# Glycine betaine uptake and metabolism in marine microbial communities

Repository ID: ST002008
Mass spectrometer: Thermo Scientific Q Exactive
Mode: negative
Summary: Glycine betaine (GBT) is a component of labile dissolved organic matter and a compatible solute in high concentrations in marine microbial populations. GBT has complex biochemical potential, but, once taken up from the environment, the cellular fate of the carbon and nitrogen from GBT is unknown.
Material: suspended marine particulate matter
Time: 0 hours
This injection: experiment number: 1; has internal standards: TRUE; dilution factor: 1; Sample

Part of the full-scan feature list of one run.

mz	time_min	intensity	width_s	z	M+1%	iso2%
130.0400	13.28	6.1e5	4	-	-	-
63.9994	13.28	1.8e5	10	-	-	-
137.0346	13.28	1.4e5	7	-	-	-
116.9333	13.28	1.2e5	6	-	-	-
215.0737	13.29	1.7e5	41	-	-	-
272.9243	13.29	1.1e5	12	-	-	-
171.9905	13.31	4.1e5	10	-	-	-
60.8695	13.34	6.9e5	22	-	-	-
188.9536	13.34	1.7e5	19	-	-	-
214.0807	13.35	2.1e5	28	-	-	-
105.0446	13.37	9.1e5	7	-	-	-
118.0399	13.37	8.9e5	7	-	-	-
157.0510	13.37	8.7e5	7	-	-	-
121.0508	13.37	8.6e5	10	-	-	-
122.0348	13.37	8.4e5	10	-	-	-
120.0556	13.37	8.3e5	10	-	-	-
133.0509	13.37	8.2e5	7	-	-	-
134.0349	13.37	8.0e5	7	-	-	-
159.0667	13.37	7.3e5	7	-	-	-
186.0778	13.37	6.9e5	15	-	-	-
82.0286	13.37	6.9e5	5	-	-	-
68.0130	13.37	6.3e5	12	-	-	-
82.0398	13.37	6.2e5	7	-	-	-
150.0663	13.37	6.1e5	10	-	-	-
162.0664	13.37	6.1e5	10	-	-	-
175.0618	13.37	5.8e5	9	-	-	-
147.0666	13.37	5.5e5	7	-	-	-
124.0505	13.37	5.4e5	5	-	-	-
189.0775	13.37	5.4e5	12	-	-	-
177.0774	13.37	4.9e5	6	-	-	-
198.0779	13.37	4.9e5	7	-	-	-
172.0620	13.37	4.9e5	7	-	-	-
95.0239	13.37	4.1e5	7	-	-	-
149.0458	13.37	3.8e5	7	-	-	-
216.0888	13.37	3.7e5	10	-	-	-
161.0459	13.37	3.7e5	5	-	-	-
121.0396	13.37	3.6e5	12	-	-	-
99.0188	13.37	3.6e5	16	-	-	-
187.0618	13.37	3.6e5	11	-	-	-
190.0727	13.37	3.6e5	7	-	-	-
202.0730	13.37	3.3e5	8	-	-	-
125.0345	13.37	3.1e5	3	-	-	-
173.0824	13.37	3.0e5	20	-	-	-
173.0460	13.37	2.8e5	6	-	-	-
146.0714	13.37	2.5e5	22	-	-	-
161.0824	13.37	2.4e5	6	-	-	-
119.0239	13.37	2.4e5	5	-	-	-
96.0555	13.37	1.9e5	30	-	-	-
61.0053	13.37	1.9e5	10	-	-	-
164.0821	13.37	1.8e5	7	-	-	-
156.0559	13.37	1.8e5	7	-	-	-
129.0910	13.37	1.1e5	7	-	-	-
141.0005	13.37	9.7e4	6	-	-	-
130.0399	13.39	7.9e5	7	-	-	-
256.9110	13.39	1.5e5	17	-	-	-
206.9519	13.39	1.2e5	12	-	-	-
66.0085	13.40	5.9e5	7	-	-	-
93.0082	13.40	3.1e5	18	-	-	-
162.9591	13.42	1.2e5	14	-	-	-
61.0269	13.43	3.3e5	25	-	-	-
280.9055	13.43	1.9e5	40	-	-	-
61.0082	13.43	1.8e5	13	-	-	-
95.9790	13.43	9.3e4	5	-	-	-
100.9844	13.45	4.0e5	56	-	-	-
149.0081	13.45	1.1e5	7	-	-	-
140.9645	13.46	2.7e5	91	-	-	-
156.9422	13.46	2.5e5	58	-	-	-
61.0368	13.46	1.9e5	20	-	-	-
123.0552	13.48	5.0e5	14	-	-	-
61.0360	13.48	3.0e5	30	-	-	-
184.0621	13.48	2.0e5	14	-	-	-
100.0392	13.48	1.3e5	42	-	-	-
150.0299	13.48	8.7e4	5	-	-	-
75.9934	13.49	2.0e5	46	-	-	-
191.0569	13.49	1.2e5	8	-	-	-
146.0237	13.49	1.1e5	8	-	-	-
60.9792	13.53	2.5e5	15	-	-	-
100.0028	13.54	1.3e5	18	-	-	-
61.0032	13.56	2.9e5	14	-	-	-
87.0075	13.56	2.5e5	24	-	-	-
61.0269	13.57	3.1e5	17	-	-	-
129.0910	13.57	1.2e5	15	-	-	-
110.0348	13.59	3.0e5	18	-	-	-
176.9318	13.59	2.3e5	12	-	-	-
114.0185	13.59	2.2e5	8	-	-	-
111.0188	13.59	1.6e5	10	-	-	-
96.0079	13.59	1.5e5	15	-	-	-
101.0232	13.61	1.8e5	32	-	-	-
105.9347	13.61	1.2e5	9	-	-	-
141.0003	13.62	1.3e5	9	-	-	-
116.9274	13.67	4.1e5	4	-	-	-
367.0360	13.67	2.6e5	12	-	-	-
98.9546	13.69	7.8e5	4	-	-	-
142.9722	13.69	3.7e5	6	-	-	-
60.9567	13.72	3.2e5	40	-	-	-
63.9994	13.72	1.5e5	16	-	-	-
137.9397	13.73	2.2e5	7	-	-	-
103.9977	13.75	3.7e5	15	-	-	-
171.1382	13.76	1.8e5	40	-	-	-
138.9367	13.78	2.0e5	13	-	-	-
120.0555	13.80	8.1e5	6	-	-	-
130.0400	13.80	7.8e5	6	-	-	-
105.0447	13.81	6.5e5	11	-	-	-
118.0399	13.81	6.3e5	6	-	-	-
157.0511	13.81	6.2e5	6	-	-	-
97.0101	13.81	5.5e5	13	-	-	-
84.0078	13.81	2.5e5	46	-	-	-
213.0730	13.81	2.1e5	7	-	-	-
198.9184	13.83	4.9e5	11	-	-	-
620.8507	13.83	2.8e5	7	-	-	-
95.9510	13.84	4.7e5	17	-	-	-
314.8767	13.86	6.8e5	13	-	-	-
87.0439	13.86	4.5e5	93	-	-	-
390.8624	13.86	3.4e5	7	-	-	-
124.9539	13.86	2.6e5	7	-	-	-
81.9519	13.87	4.0e5	13	-	-	-
505.8560	13.87	3.7e5	8	-	-	-
412.8316	13.87	3.5e5	12	-	-	-
294.8908	13.87	3.5e5	7	-	-	-
73.0282	13.87	3.5e5	34	-	-	-
226.0540	13.87	3.3e5	93	-	-	-
198.9267	13.87	3.3e5	15	-	-	-
93.0333	13.89	4.1e5	42	-	-	-
61.0269	13.89	3.9e5	19	-	-	-
218.9048	13.89	3.8e5	16	-	-	-
97.0293	13.89	3.5e5	15	-	-	-
195.6293	13.90	2.3e5	9	-	-	-
232.8742	13.92	6.5e5	21	-	-	-
88.0028	13.92	4.2e5	21	-	-	-
100.9589	13.92	3.9e5	17	-	-	-
121.0283	13.92	3.4e5	13	-	-	-
143.1068	13.92	3.3e5	13	-	-	-
96.8886	13.92	3.1e5	17	-	-	-
96.9850	13.94	3.9e5	12	-	-	-
91.0209	13.94	3.6e5	21	-	-	-
60.9787	13.94	3.2e5	13	-	-	-
137.9397	13.94	3.0e5	18	-	-	-
174.9366	13.95	4.5e5	23	-	-	-
60.9567	13.95	3.5e5	38	-	-	-
218.8935	13.95	2.4e5	23	-	-	-
210.0587	13.97	2.5e5	4	-	-	-
117.0181	13.98	2.1e5	16	-	-	-
61.0101	13.98	1.9e5	38	-	-	-
152.9167	14.00	8.6e5	14	-	-	-
189.0775	14.00	2.2e5	10	-	-	-
198.0779	14.00	1.7e5	8	-	-	-
138.9367	14.02	2.7e5	12	-	-	-
93.0082	14.03	3.1e5	10	-	-	-
123.9009	14.03	1.9e5	74	-	-	-
115.0389	14.05	2.2e5	8	-	-	-
97.0395	14.06	1.7e5	18	-	-	-
336.8589	14.06	1.7e5	8	-	-	-
122.0348	14.08	3.8e5	12	-	-	-
105.0446	14.08	3.5e5	12	-	-	-
133.0509	14.08	2.8e5	11	-	-	-
107.0239	14.08	2.7e5	11	-	-	-
66.0085	14.10	5.2e5	5	-	-	-
108.0192	14.10	3.9e5	9	-	-	-
125.0344	14.10	2.0e5	10	-	-	-
121.0396	14.10	1.4e5	20	-	-	-
100.0391	14.10	1.1e5	10	-	-	-
205.1593	14.11	2.7e5	7	-	-	-
68.0129	14.14	6.3e5	9	-	-	-
103.9977	14.14	2.8e5	16	-	-	-
171.1383	14.14	1.7e5	12	-	-	-
434.8132	14.14	1.7e5	12	-	-	-
196.8848	14.16	2.0e5	10	-	-	-
162.0663	14.16	1.6e5	13	-	-	-
199.1699	14.16	1.1e5	10	-	-	-
149.0082	14.19	1.6e5	5	-	-	-
238.8785	14.22	1.5e5	7	-	-	-
60.9780	14.24	2.6e5	12	-	-	-
176.9319	14.24	2.1e5	18	-	-	-
158.9337	14.25	1.3e5	6	-	-	-
61.0358	14.27	3.3e5	25	-	-	-
60.8694	14.32	5.1e5	6	-	-	-
61.0174	14.32	5.0e5	12	-	-	-
61.0062	14.32	1.3e5	7	-	-	-
76.9687	14.32	1.2e5	15	-	-	-
171.1382	14.34	1.5e5	11	-	-	-
89.0231	14.34	9.6e4	7	-	-	-
189.0400	14.37	1.3e5	8	-	-	-
60.9566	14.40	3.1e5	63	-	-	-
137.9396	14.40	1.3e5	16	-	-	-
134.0348	14.45	3.6e5	8	-	-	-
100.0392	14.45	1.4e5	7	-	-	-
61.9913	14.45	1.4e5	10	-	-	-
101.0344	14.45	9.3e4	10	-	-	-
136.9390	14.47	7.2e5	5	-	-	-
227.8943	14.48	1.9e5	14	-	-	-
61.0273	14.50	3.2e5	9	-	-	-
66.0085	14.52	5.4e5	4	-	-	-
122.0347	14.52	5.2e5	5	-	-	-
95.0239	14.52	4.7e5	6	-	-	-
157.0510	14.52	4.6e5	6	-	-	-
81.0446	14.52	4.4e5	6	-	-	-
186.0779	14.52	3.6e5	5	-	-	-
111.0552	14.52	3.4e5	5	-	-	-
90.0085	14.52	3.0e5	10	-	-	-
173.0824	14.52	2.4e5	10	-	-	-
133.0397	14.52	2.0e5	5	-	-	-
187.0618	14.52	2.0e5	6	-	-	-
190.0729	14.52	1.9e5	5	-	-	-
160.0508	14.52	1.9e5	5	-	-	-
172.0622	14.52	1.8e5	8	-	-	-
116.0243	14.52	1.4e5	7	-	-	-
161.0459	14.52	1.4e5	10	-	-	-
131.0353	14.53	7.9e5	6	-	-	-
92.0242	14.53	7.9e5	5	-	-	-
82.0286	14.53	7.7e5	5	-	-	-
120.0556	14.53	7.5e5	8	-	-	-
136.0505	14.53	7.0e5	6	-	-	-
148.0506	14.53	6.8e5	6	-	-	-
163.0616	14.53	6.8e5	5	-	-	-
82.0398	14.53	6.6e5	9	-	-	-
121.0508	14.53	6.0e5	5	-	-	-
159.0667	14.53	5.6e5	6	-	-	-
105.0446	14.53	5.5e5	5	-	-	-
175.0618	14.53	5.1e5	5	-	-	-
123.0553	14.53	5.0e5	5	-	-	-
118.0400	14.53	4.9e5	5	-	-	-
133.0509	14.53	4.8e5	6	-	-	-
150.0663	14.53	4.8e5	5	-	-	-
130.0400	14.53	4.6e5	5	-	-	-
107.0240	14.53	4.3e5	5	-	-	-
124.0505	14.53	4.2e5	5	-	-	-
110.0348	14.53	4.1e5	7	-	-	-
65.9972	14.53	4.1e5	6	-	-	-
138.0662	14.53	3.8e5	5	-	-	-
99.0188	14.53	3.6e5	8	-	-	-
108.0191	14.53	3.5e5	8	-	-	-
162.0664	14.53	3.5e5	5	-	-	-
97.0395	14.53	3.4e5	8	-	-	-
125.0346	14.53	3.4e5	3	-	-	-
93.0082	14.53	2.9e5	12	-	-	-
177.0774	14.53	2.9e5	9	-	-	-
121.0396	14.53	2.5e5	10	-	-	-
173.0460	14.53	2.5e5	8	-	-	-
149.0459	14.53	2.4e5	10	-	-	-
96.0555	14.53	2.3e5	9	-	-	-
137.0347	14.53	2.2e5	6	-	-	-
144.0557	14.53	2.1e5	13	-	-	-
198.0780	14.53	2.0e5	9	-	-	-
111.0188	14.53	1.9e5	9	-	-	-
146.0350	14.53	1.7e5	7	-	-	-
108.0555	14.53	1.5e5	6	-	-	-
96.0080	14.53	1.3e5	7	-	-	-
139.0502	14.53	1.3e5	7	-	-	-
175.0241	14.55	2.0e5	10	-	-	-
210.0590	14.55	1.9e5	42	-	-	-
61.0175	14.58	4.4e5	7	-	-	-
61.9976	14.58	3.3e5	5	-	-	-
158.9336	14.58	8.2e4	8	-	-	-
112.9845	14.59	9.0e4	11	-	-	-
214.0804	14.61	2.1e5	29	-	-	-
101.0232	14.61	1.3e5	4	-	-	-
61.0039	14.62	2.9e5	29	-	-	-
215.0738	14.62	1.7e5	38	-	-	-
206.9519	14.62	1.4e5	6	-	-	-
171.1382	14.67	1.5e5	12	-	-	-
166.0535	14.67	1.5e5	54	-	-	-
68.0130	14.69	7.0e5	10	-	-	-
116.0242	14.69	1.3e5	9	-	-	-
122.0348	14.71	5.2e5	6	-	-	-
66.0085	14.71	4.4e5	17	-	-	-
117.0181	14.71	2.2e5	23	-	-	-
187.0618	14.71	1.8e5	20	-	-	-
216.0886	14.71	1.5e5	7	-	-	-
240.8706	14.71	1.5e5	20	-	-	-
96.0079	14.71	1.4e5	11	-	-	-
133.0591	14.71	9.3e4	7	-	-	-
162.9594	14.71	9.1e4	10	-	-	-
101.0232	14.72	1.5e5	6	-	-	-
198.0780	14.74	2.4e5	6	-	-	-
137.0346	14.74	2.0e5	17	-	-	-
61.0106	14.74	1.7e5	14	-	-	-
173.0459	14.74	1.3e5	12	-	-	-
128.0342	14.75	1.3e5	13	-	-	-
234.8719	14.75	9.3e4	9	-	-	-
115.0389	14.77	1.7e5	28	-	-	-
61.0367	14.79	1.9e5	16	-	-	-
100.0028	14.79	1.2e5	13	-	-	-
129.0910	14.80	1.4e5	37	-	-	-
85.0283	14.80	1.2e5	13	-	-	-
102.0548	14.80	8.6e4	13	-	-	-
61.0033	14.82	2.7e5	30	-	-	-
61.0174	14.82	2.7e5	7	-	-	-
63.9994	14.82	1.8e5	35	-	-	-
227.8942	14.83	2.2e5	15	-	-	-
206.9519	14.83	1.2e5	11	-	-	-
163.0617	14.85	7.0e5	6	-	-	-
122.0348	14.85	4.3e5	8	-	-	-
138.0662	14.85	3.3e5	13	-	-	-
177.0773	14.85	2.7e5	10	-	-	-
172.0621	14.85	2.4e5	15	-	-	-
190.0729	14.85	1.9e5	13	-	-	-
125.0345	14.85	1.5e5	14	-	-	-
145.0510	14.87	7.5e5	4	-	-	-
148.0506	14.87	6.1e5	5	-	-	-
61.0038	14.87	5.9e5	6	-	-	-
131.0352	14.87	5.2e5	8	-	-	-
147.0666	14.87	3.3e5	5	-	-	-
87.0187	14.87	2.6e5	28	-	-	-
60.9785	14.87	2.4e5	26	-	-	-
238.9485	14.87	2.1e5	36	-	-	-
112.9980	14.87	2.0e5	102	-	-	-
72.9919	14.87	1.2e5	8	-	-	-
160.0507	14.88	1.4e5	14	-	-	-
96.0555	14.88	1.3e5	9	-	-	-
61.0064	14.90	1.8e5	8	-	-	-
114.9349	14.90	1.4e5	7	-	-	-
80.0105	14.91	1.7e5	20	-	-	-
92.0494	14.93	1.9e5	67	-	-	-
157.0114	14.93	1.2e5	12	-	-	-
87.0075	14.94	2.6e5	22	-	-	-
103.9978	14.94	8.7e4	14	-	-	-
100.0392	14.96	1.3e5	14	-	-	-
114.9351	14.98	2.0e5	19	-	-	-
98.9652	14.98	1.7e5	16	-	-	-
100.0029	14.98	1.2e5	10	-	-	-
101.0232	14.98	1.2e5	16	-	-	-
60.8695	14.99	5.5e5	6	-	-	-
90.0085	15.01	4.4e5	6	-	-	-
93.0082	15.01	3.0e5	4	-	-	-
107.0370	15.01	1.4e5	11	-	-	-
214.9333	15.03	9.9e4	6	-	-	-
137.9396	15.03	9.6e4	12	-	-	-
162.9593	15.04	1.2e5	18	-	-	-
61.0101	15.09	1.6e5	8	-	-	-
61.0165	15.11	8.4e5	6	-	-	-
60.9666	15.12	8.7e5	11	-	-	-
136.9389	15.12	3.6e5	7	-	-	-
118.9409	15.12	3.2e5	10	-	-	-
164.0457	15.12	1.7e5	11	-	-	-
146.0714	15.12	1.6e5	11	-	-	-
98.9547	15.14	6.9e5	4	-	-	-
65.0133	15.15	7.6e5	8	-	-	-
61.0173	15.15	5.0e5	11	-	-	-
68.0130	15.17	5.0e5	7	-	-	-
173.0824	15.19	2.0e5	6	-	-	-
185.0824	15.19	1.1e5	6	-	-	-
256.2366	15.19	1.1e5	7	-	-	-
227.8916	15.20	2.3e5	41	-	-	-
116.9333	15.20	1.3e5	12	-	-	-
222.9145	15.20	1.3e5	54	-	-	-
156.9422	15.22	2.5e5	35	-	-	-
138.0187	15.23	1.3e5	5	-	-	-
88.0027	15.25	1.5e5	37	-	-	-
60.9567	15.27	3.0e5	16	-	-	-
107.0239	15.28	3.5e5	11	-	-	-
61.0367	15.28	2.0e5	12	-	-	-
135.0554	15.28	1.7e5	8	-	-	-
161.0824	15.28	1.3e5	10	-	-	-
65.9972	15.30	2.5e5	10	-	-	-
166.0534	15.31	1.7e5	38	-	-	-
89.0132	15.31	1.7e5	14	-	-	-
272.9243	15.31	1.3e5	43	-	-	-
116.0243	15.33	1.7e5	11	-	-	-
113.0345	15.33	1.6e5	7	-	-	-
92.0242	15.35	9.0e5	12	-	-	-
148.0506	15.35	8.6e5	7	-	-	-
163.0617	15.35	8.3e5	8	-	-	-
122.0348	15.35	8.1e5	6	-	-	-
131.0353	15.35	7.1e5	9	-	-	-
66.0085	15.35	6.9e5	7	-	-	-
82.0398	15.35	6.6e5	10	-	-	-
121.0508	15.35	6.6e5	4	-	-	-
150.0663	15.35	6.5e5	10	-	-	-
157.0511	15.35	6.3e5	7	-	-	-
171.0667	15.35	6.2e5	17	-	-	-
130.0400	15.35	5.5e5	17	-	-	-
175.0617	15.35	5.2e5	8	-	-	-
108.0191	15.35	5.2e5	4	-	-	-
159.0667	15.35	5.0e5	9	-	-	-
123.0553	15.35	4.7e5	11	-	-	-
133.0508	15.35	4.7e5	9	-	-	-
162.0664	15.35	4.5e5	8	-	-	-
124.0505	15.35	4.0e5	15	-	-	-
90.0085	15.35	3.9e5	7	-	-	-
111.0552	15.35	3.7e5	12	-	-	-
177.0772	15.35	3.6e5	6	-	-	-
138.0662	15.35	3.6e5	12	-	-	-
149.0458	15.35	3.5e5	10	-	-	-
186.0778	15.35	3.4e5	26	-	-	-
187.0618	15.35	3.4e5	9	-	-	-
121.0396	15.35	3.3e5	7	-	-	-
189.0774	15.35	3.2e5	10	-	-	-
216.0887	15.35	3.0e5	9	-	-	-
202.0728	15.35	3.0e5	7	-	-	-
172.0621	15.35	2.9e5	12	-	-	-
190.0728	15.35	2.8e5	28	-	-	-
144.0556	15.35	2.5e5	9	-	-	-
146.0714	15.35	2.4e5	11	-	-	-
210.0782	15.35	2.4e5	10	-	-	-
173.0824	15.35	2.3e5	15	-	-	-
173.0459	15.35	2.2e5	15	-	-	-
198.0779	15.35	2.2e5	19	-	-	-
191.0567	15.35	2.1e5	9	-	-	-
67.0290	15.35	1.9e5	8	-	-	-
137.0347	15.35	1.7e5	27	-	-	-
